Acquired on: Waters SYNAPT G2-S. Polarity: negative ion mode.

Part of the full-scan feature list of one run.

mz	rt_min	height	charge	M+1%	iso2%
136.918	0.69	4.6e2	-	-	-
201.802	0.71	2.5e3	-	-	-
221.834	0.71	1.6e3	-	-	-
282.028	0.71	8.4e2	-	-	-
582.967	0.72	3.2e3	-	-	-
711.993	0.72	2.9e3	-	-	-
433.056	0.72	2.4e3	-	-	-
729.964	0.72	2.3e3	-	-	-
558.988	0.72	2.1e3	-	-	-
553.932	0.72	1.5e3	-	-	-
302.053	0.72	1.4e3	-	-	-
665.169	0.72	1.2e3	-	-	-
343.089	0.72	5.3e2	-	-	-
196.028	0.74	3.6e3	-	-	-
181.029	0.74	2.9e3	-	-	-
127.051	0.74	2.6e3	-	-	-
129.019	0.74	2.5e3	-	-	-
185.057	0.74	2.4e3	-	-	-
226.039	0.74	2.0e3	-	-	-
260.089	0.74	1.8e3	-	-	-
119.035	0.74	1.8e3	-	-	-
101.024	0.74	1.7e3	-	-	-
376.101	0.74	1.7e3	-	-	-
106.981	0.74	1.7e3	-	-	-
466.123	0.74	1.6e3	-	-	-
179.056	0.74	1.6e3	-	-	-
251.078	0.74	1.3e3	-	-	-
307.113	0.74	1.2e3	-	-	-
349.072	0.74	1.0e3	-	-	-
342.047	0.74	1.0e3	-	-	-
80.965	0.74	1.0e3	-	-	-
334.125	0.74	8.7e2	-	-	-
109.041	0.74	8.7e2	-	-	-
81.953	0.74	8.5e2	-	-	-
233.077	0.74	7.6e2	-	-	-
170.046	0.74	7.5e2	-	-	-
299.037	0.74	7.4e2	-	-	-
275.053	0.74	7.3e2	-	-	-
459.141	0.74	7.0e2	-	-	-
274.104	0.77	2.4e3	-	-	-
374.086	0.77	2.1e3	-	-	-
235.039	0.77	1.6e3	-	-	-
290.088	0.77	1.2e3	-	-	-
159.030	0.77	1.1e3	-	-	-
271.103	0.77	1.1e3	-	-	-
309.017	0.77	8.1e2	-	-	-
298.024	0.77	6.8e2	-	-	-
100.041	0.77	4.1e2	-	-	-
284.125	0.79	4.0e3	-	-	-
317.146	0.79	3.5e3	-	-	-
225.088	0.79	3.3e3	-	-	-
324.092	0.79	3.0e3	-	-	-
124.989	0.79	2.9e3	-	-	-
272.089	0.79	2.4e3	-	-	-
99.009	0.79	2.0e3	-	-	-
294.027	0.79	1.7e3	-	-	-
408.082	0.79	1.4e3	-	-	-
283.105	0.79	1.0e3	-	-	-
154.998	0.79	9.5e2	-	-	-
191.020	0.79	7.5e2	-	-	-
377.019	0.79	5.7e2	-	-	-
192.034	0.80	2.2e3	-	-	-
281.086	0.80	1.8e3	-	-	-
315.023	0.80	1.5e3	-	-	-
163.040	0.80	1.0e3	-	-	-
330.998	0.80	9.2e2	-	-	-
295.036	0.80	8.0e2	-	-	-
327.064	0.80	6.5e2	-	-	-
379.084	0.80	4.3e2	-	-	-
292.080	0.82	3.7e3	-	-	-
304.048	0.82	3.6e3	-	-	-
104.035	0.82	2.9e3	-	-	-
131.046	0.82	1.7e3	-	-	-
247.045	0.82	1.7e3	-	-	-
130.051	0.82	1.4e3	-	-	-
257.112	0.84	3.9e3	-	-	-
88.040	0.84	2.9e3	-	-	-
251.993	0.84	2.8e3	-	-	-
111.020	0.84	2.6e3	-	-	-
226.070	0.84	2.3e3	-	-	-
337.012	0.84	2.0e3	-	-	-
186.038	0.84	1.7e3	-	-	-
223.034	0.84	1.1e3	-	-	-
285.119	0.84	1.0e3	-	-	-
137.036	0.84	7.8e2	-	-	-
301.094	0.84	6.9e2	-	-	-
269.124	0.84	6.5e2	-	-	-
74.025	0.84	5.4e2	-	-	-
198.075	0.85	3.9e3	-	-	-
198.050	0.85	3.3e3	-	-	-
191.995	0.85	2.2e3	-	-	-
172.986	0.85	1.8e3	-	-	-
114.056	0.85	1.5e3	-	-	-
240.973	0.85	1.5e3	-	-	-
182.044	0.85	1.4e3	-	-	-
156.028	0.85	1.2e3	-	-	-
334.050	0.85	8.5e2	-	-	-
343.942	0.85	8.4e2	-	-	-
334.024	0.85	8.1e2	-	-	-
172.023	0.85	7.8e2	-	-	-
255.233	0.85	7.3e2	-	-	-
411.931	0.85	6.9e2	-	-	-
102.957	0.85	6.7e2	-	-	-
286.010	0.85	4.6e2	-	-	-
255.133	0.85	4.4e2	-	-	-
308.961	0.87	3.8e3	-	-	-
224.999	0.87	3.7e3	-	-	-
376.948	0.87	2.3e3	-	-	-
392.921	0.87	1.7e3	-	-	-
202.047	0.87	1.6e3	-	-	-
360.974	0.87	1.5e3	-	-	-
528.896	0.87	1.4e3	-	-	-
324.934	0.87	1.2e3	-	-	-
349.995	0.87	1.1e3	-	-	-
544.870	0.87	1.1e3	-	-	-
460.909	0.87	9.8e2	-	-	-
444.935	0.87	9.0e2	-	-	-
628.831	0.87	8.5e2	-	-	-
476.883	0.87	8.3e2	-	-	-
612.860	0.87	7.3e2	-	-	-
596.884	0.87	7.2e2	-	-	-
260.006	0.87	7.1e2	-	-	-
327.970	0.87	6.5e2	-	-	-
433.957	0.87	5.6e2	-	-	-
560.845	0.87	5.1e2	-	-	-
186.939	0.87	4.2e2	-	-	-
214.016	0.89	3.0e3	1	12	-
146.028	0.89	2.2e3	-	-	-
320.034	0.89	1.7e3	-	-	-
336.008	0.89	1.2e3	-	-	-
352.005	0.89	1.0e3	-	-	-
252.046	0.89	9.2e2	-	-	-
350.894	0.89	8.5e2	-	-	-
248.054	0.89	8.2e2	-	-	-
327.992	0.89	7.8e2	-	-	-
403.995	0.89	7.7e2	-	-	-
696.818	0.89	6.3e2	-	-	-
864.740	0.89	6.0e2	-	-	-
367.978	0.89	5.9e2	-	-	-
270.037	0.89	5.5e2	-	-	-
281.248	0.89	5.4e2	-	-	-
218.023	0.89	5.2e2	-	-	-
287.104	0.89	5.2e2	-	-	-
555.943	0.89	5.0e2	-	-	-
848.769	0.89	4.6e2	-	-	-
203.019	0.89	4.3e2	-	-	-
568.831	0.91	3.8e3	-	-	-
213.086	0.91	3.5e3	-	-	-
128.960	0.91	3.3e3	-	-	-
432.857	0.91	2.9e3	-	-	-
584.805	0.91	2.9e3	-	-	-
552.858	0.91	2.7e3	-	-	-
652.793	0.91	2.6e3	-	-	-
364.869	0.91	2.4e3	-	-	-
636.819	0.91	2.4e3	-	-	-
736.752	0.91	2.3e3	-	-	-
468.897	0.91	2.3e3	-	-	-
720.780	0.91	2.3e3	-	-	-
176.044	0.91	2.2e3	-	-	-
384.935	0.91	2.2e3	-	-	-
516.818	0.91	2.2e3	-	-	-
888.704	0.91	2.0e3	-	-	-
820.714	0.91	1.8e3	-	-	-
752.728	0.91	1.7e3	-	-	-
244.032	0.91	1.7e3	-	-	-
956.691	0.91	1.6e3	-	-	-
600.780	0.91	1.3e3	-	-	-
856.753	0.91	1.3e3	-	-	-
536.885	0.91	1.2e3	-	-	-
502.843	0.91	1.2e3	-	-	-
972.662	0.91	1.1e3	-	-	-
836.690	0.91	1.1e3	-	-	-
940.713	0.91	1.1e3	-	-	-
448.831	0.91	1.0e3	-	-	-
452.923	0.91	9.0e2	-	-	-
738.752	0.91	8.6e2	-	-	-
806.739	0.91	8.6e2	-	-	-
822.713	0.91	8.5e2	-	-	-
395.981	0.91	8.4e2	-	-	-
586.804	0.91	8.3e2	-	-	-
365.034	0.91	8.0e2	-	-	-
434.856	0.91	8.0e2	-	-	-
296.882	0.91	7.9e2	-	-	-
684.740	0.91	7.5e2	-	-	-
924.740	0.91	6.8e2	-	-	-
388.021	0.91	6.8e2	-	-	-
284.018	0.91	6.6e2	-	-	-
838.688	0.91	6.6e2	-	-	-
958.690	0.91	6.2e2	-	-	-
353.996	0.91	6.2e2	-	-	-
238.933	0.91	5.9e2	-	-	-
638.818	0.91	5.8e2	-	-	-
554.856	0.91	5.7e2	-	-	-
411.954	0.91	5.6e2	-	-	-
93.046	0.91	5.6e2	-	-	-
110.073	0.91	4.6e2	-	-	-
992.728	0.91	4.1e2	-	-	-
756.822	0.91	4.1e2	-	-	-
419.993	0.91	4.1e2	-	-	-
131.083	0.92	3.4e3	-	-	-
